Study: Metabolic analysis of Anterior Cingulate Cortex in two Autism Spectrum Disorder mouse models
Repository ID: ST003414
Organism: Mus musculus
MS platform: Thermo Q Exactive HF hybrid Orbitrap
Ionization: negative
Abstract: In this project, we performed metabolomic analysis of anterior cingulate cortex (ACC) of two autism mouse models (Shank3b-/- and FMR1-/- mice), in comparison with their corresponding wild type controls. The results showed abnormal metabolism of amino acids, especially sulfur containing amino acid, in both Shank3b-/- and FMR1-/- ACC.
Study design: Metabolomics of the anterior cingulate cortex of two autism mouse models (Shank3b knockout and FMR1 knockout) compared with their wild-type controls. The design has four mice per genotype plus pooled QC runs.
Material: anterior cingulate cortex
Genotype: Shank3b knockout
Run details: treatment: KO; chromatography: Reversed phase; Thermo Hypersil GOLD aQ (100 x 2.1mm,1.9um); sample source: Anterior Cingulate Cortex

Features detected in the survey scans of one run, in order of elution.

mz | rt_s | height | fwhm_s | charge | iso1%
315.197 | 754 | 2.3e5 | 4 | 1 | 31
383.941 | 754 | 1.1e5 | 37 | - | -
351.186 | 754 | 9.8e4 | 4 | - | -
223.083 | 754 | 9.7e4 | 88 | - | -
333.208 | 754 | 2.3e5 | 4 | 1 | 18
116.907 | 754 | 1.5e5 | 10 | - | -
120.013 | 754 | 1.3e5 | 6 | - | -
115.944 | 755 | 3.1e5 | 10 | - | -
116.952 | 755 | 1.8e5 | 8 | - | -
373.046 | 755 | 1.2e5 | 3 | - | -
111.020 | 755 | 1.1e5 | 68 | - | -
785.175 | 755 | 1.0e5 | 4 | 1 | 62
115.916 | 755 | 1.6e5 | 14 | - | -
115.917 | 755 | 1.2e5 | 2 | - | -
267.197 | 756 | 2.7e5 | 4 | - | -
268.193 | 756 | 4.1e5 | 16 | 1 | 17
144.924 | 757 | 1.0e5 | 94 | - | -
160.974 | 757 | 9.6e4 | 7 | - | -
263.133 | 758 | 3.1e5 | 4 | 1 | 15
357.222 | 758 | 1.4e5 | 4 | - | -
259.865 | 758 | 1.2e5 | 82 | - | -
311.224 | 758 | 6.0e5 | 20 | 1 | 23
115.898 | 758 | 2.6e5 | 1 | - | -
390.241 | 758 | 2.4e5 | 4 | 1 | 21
243.197 | 758 | 9.5e4 | 4 | - | -
287.223 | 759 | 2.4e5 | 9 | 1 | 17
269.177 | 759 | 1.4e5 | 24 | - | -
297.117 | 759 | 3.0e5 | 3 | 1 | 21
202.950 | 759 | 1.5e5 | 116 | - | -
349.203 | 759 | 9.7e4 | 5 | - | -
277.181 | 760 | 1.6e5 | 4 | - | -
343.884 | 760 | 1.1e5 | 59 | - | -
116.934 | 760 | 9.7e4 | 6 | - | -
459.206 | 761 | 4.6e5 | 4 | 1 | 29
260.861 | 761 | 3.6e5 | 94 | - | -
513.124 | 761 | 1.4e5 | 5 | 1 | 35
539.120 | 761 | 1.3e5 | 5 | 1 | 42
118.308 | 761 | 1.1e5 | 4 | - | -
583.127 | 761 | 1.0e5 | 5 | - | -
183.139 | 761 | 4.6e5 | 7 | 1 | 11
